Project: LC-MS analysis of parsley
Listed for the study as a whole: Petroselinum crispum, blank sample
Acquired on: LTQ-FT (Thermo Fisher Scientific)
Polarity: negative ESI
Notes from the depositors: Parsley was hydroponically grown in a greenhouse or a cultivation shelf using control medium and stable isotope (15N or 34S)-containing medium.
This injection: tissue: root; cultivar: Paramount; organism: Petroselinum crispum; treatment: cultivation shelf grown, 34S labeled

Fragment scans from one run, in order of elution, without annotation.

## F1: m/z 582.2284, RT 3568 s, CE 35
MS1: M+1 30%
strong (>30%): 308.107
medium (5-30%): 254.121 272.215 290.130 306.191 309.249 468.146 564.375
weak (<5%): 178.976 210.035 324.101 528.683 538.374 546.320

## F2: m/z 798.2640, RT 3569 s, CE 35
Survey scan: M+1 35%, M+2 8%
strong (>30%): 452.328 488.205 506.290 754.392 779.644 780.341
medium (5-30%): 383.090 411.191 470.229 486.226 540.222 669.228 718.299 762.427

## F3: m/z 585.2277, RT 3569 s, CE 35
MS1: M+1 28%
strong (>30%): 253.046
medium (5-30%): 225.071 271.036 567.238
weak (<5%): 209.088 272.176 308.019 510.270 539.235 540.904

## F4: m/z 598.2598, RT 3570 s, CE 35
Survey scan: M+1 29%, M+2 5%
strong (>30%): 272.201 308.241 566.230 567.308
medium (5-30%): 254.235 255.112 325.191 326.189 541.399 549.154 555.181 563.305 580.018 581.349

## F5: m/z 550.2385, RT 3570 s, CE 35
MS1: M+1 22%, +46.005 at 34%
strong (>30%): 506.340
weak (<5%): 470.161 532.048

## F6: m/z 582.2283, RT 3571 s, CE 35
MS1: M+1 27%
strong (>30%): 308.093
medium (5-30%): 254.159 272.179 306.148 309.318 564.288
weak (<5%): 179.091 210.056 290.081 291.248 324.157 438.001 468.305 538.171

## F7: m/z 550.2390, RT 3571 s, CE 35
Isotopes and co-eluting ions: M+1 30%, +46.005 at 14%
strong (>30%): 506.287
weak (<5%): 470.366

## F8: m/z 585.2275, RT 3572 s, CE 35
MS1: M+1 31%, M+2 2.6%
strong (>30%): 252.989
medium (5-30%): 225.099 271.063 308.170 567.354
weak (<5%): 209.146 254.132 272.079 309.164

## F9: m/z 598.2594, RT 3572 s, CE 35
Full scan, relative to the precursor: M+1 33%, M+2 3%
strong (>30%): 254.130 272.199 541.328 563.228 566.206 567.368
medium (5-30%): 255.143 273.179 308.220 325.276 337.132 539.378 549.405 581.301

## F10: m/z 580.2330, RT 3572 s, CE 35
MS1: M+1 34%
strong (>30%): 306.169
medium (5-30%): 179.206 196.196 271.834 289.009 355.948 366.056 408.213 436.488 502.214 526.465 535.968 562.179 566.365

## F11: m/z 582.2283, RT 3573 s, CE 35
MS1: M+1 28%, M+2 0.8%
strong (>30%): 308.114
medium (5-30%): 179.106 254.090 272.183 290.161 306.164 309.326 430.260 564.326
weak (<5%): 210.185 324.089 468.174 486.072

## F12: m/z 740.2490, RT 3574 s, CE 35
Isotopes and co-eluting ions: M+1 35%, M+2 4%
strong (>30%): 564.123 704.351 722.243
medium (5-30%): 272.185 308.136 413.270 520.351 566.236 622.271 640.260 660.234 680.218 692.418 696.293

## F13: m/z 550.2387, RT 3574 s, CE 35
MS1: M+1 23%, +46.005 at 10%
strong (>30%): 506.266
weak (<5%): 470.429

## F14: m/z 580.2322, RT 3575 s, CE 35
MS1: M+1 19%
strong (>30%): 272.095 306.115 536.073
medium (5-30%): 254.216 287.730 304.335 307.378 433.070 484.259 492.388 517.387 536.888 544.120 562.331

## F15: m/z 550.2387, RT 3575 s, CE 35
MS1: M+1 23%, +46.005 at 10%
strong (>30%): 507.388
medium (5-30%): 506.699
weak (<5%): 471.342 521.275 532.961

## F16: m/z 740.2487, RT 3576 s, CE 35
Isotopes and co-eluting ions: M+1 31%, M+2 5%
strong (>30%): 520.226 564.120 722.314
medium (5-30%): 272.226 308.204 413.231 484.212 622.316 642.366 678.279 680.336 692.272 696.281 704.270

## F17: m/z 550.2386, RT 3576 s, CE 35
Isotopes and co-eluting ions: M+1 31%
strong (>30%): 507.454
medium (5-30%): 506.832
weak (<5%): 533.336

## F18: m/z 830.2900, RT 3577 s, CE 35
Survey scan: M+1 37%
strong (>30%): 506.347 786.351 798.375 811.441 812.322
medium (5-30%): 377.089 452.175 488.194 669.358 701.230 754.391 768.337 780.428 794.238

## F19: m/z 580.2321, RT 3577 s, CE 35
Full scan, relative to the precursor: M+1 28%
strong (>30%): 272.126 306.291 562.280
medium (5-30%): 261.280 307.163 325.400 385.271 462.502 479.248 483.219 486.653 534.489 536.388 563.054

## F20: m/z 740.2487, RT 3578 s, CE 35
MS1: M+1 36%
strong (>30%): 520.277 564.210 704.339 722.345
medium (5-30%): 308.163 413.272 467.272 484.255 566.163 622.387 640.521 660.260 680.199 696.281

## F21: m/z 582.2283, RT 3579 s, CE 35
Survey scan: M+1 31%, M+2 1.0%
strong (>30%): 253.017 272.137 308.117 309.144
medium (5-30%): 225.122 254.053 255.175 271.109 306.052 310.270 430.235 539.178 564.035 565.229

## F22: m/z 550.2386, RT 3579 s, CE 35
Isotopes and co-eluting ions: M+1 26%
strong (>30%): 507.298
medium (5-30%): 506.195

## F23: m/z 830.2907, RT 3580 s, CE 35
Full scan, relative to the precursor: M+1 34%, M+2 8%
strong (>30%): 506.251 786.429 798.326 812.249
medium (5-30%): 377.228 488.140 669.242 701.314 750.504 754.714 768.450 780.269 794.416 811.203

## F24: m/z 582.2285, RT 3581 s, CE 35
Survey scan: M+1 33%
strong (>30%): 253.087 272.128 308.069 309.143 565.256
medium (5-30%): 224.947 254.018 255.022 271.048 273.063 306.352 430.185 439.243 564.371

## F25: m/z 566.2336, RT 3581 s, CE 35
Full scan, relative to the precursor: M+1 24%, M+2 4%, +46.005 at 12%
strong (>30%): 254.161 272.236 308.096 422.335
medium (5-30%): 210.084 270.086 271.158 290.014 293.302 469.339 470.470 486.175 522.450 548.252

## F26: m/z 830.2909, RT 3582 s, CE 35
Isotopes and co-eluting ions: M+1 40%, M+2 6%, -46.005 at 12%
strong (>30%): 506.210 798.286 812.164
medium (5-30%): 323.135 377.118 452.192 470.187 488.300 632.187 669.409 701.004 780.200 786.307 797.356

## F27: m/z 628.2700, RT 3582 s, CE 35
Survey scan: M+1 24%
strong (>30%): 355.259
medium (5-30%): 272.084 610.199
weak (<5%): 254.171 323.399

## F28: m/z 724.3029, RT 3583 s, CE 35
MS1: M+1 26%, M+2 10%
strong (>30%): 680.372 706.333
medium (5-30%): 252.105 258.979 308.289 337.188 412.475 428.327 512.791 661.960 688.212 692.307 701.916 705.168

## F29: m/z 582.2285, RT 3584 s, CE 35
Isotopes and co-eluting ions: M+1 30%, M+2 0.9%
strong (>30%): 253.070 308.091
medium (5-30%): 225.123 254.263 271.089 272.223 306.068 309.140 375.196 454.323 537.370 564.603 565.372
weak (<5%): 518.902

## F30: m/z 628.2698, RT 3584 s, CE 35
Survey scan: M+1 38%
strong (>30%): 355.190
medium (5-30%): 272.083 610.280
weak (<5%): 254.007
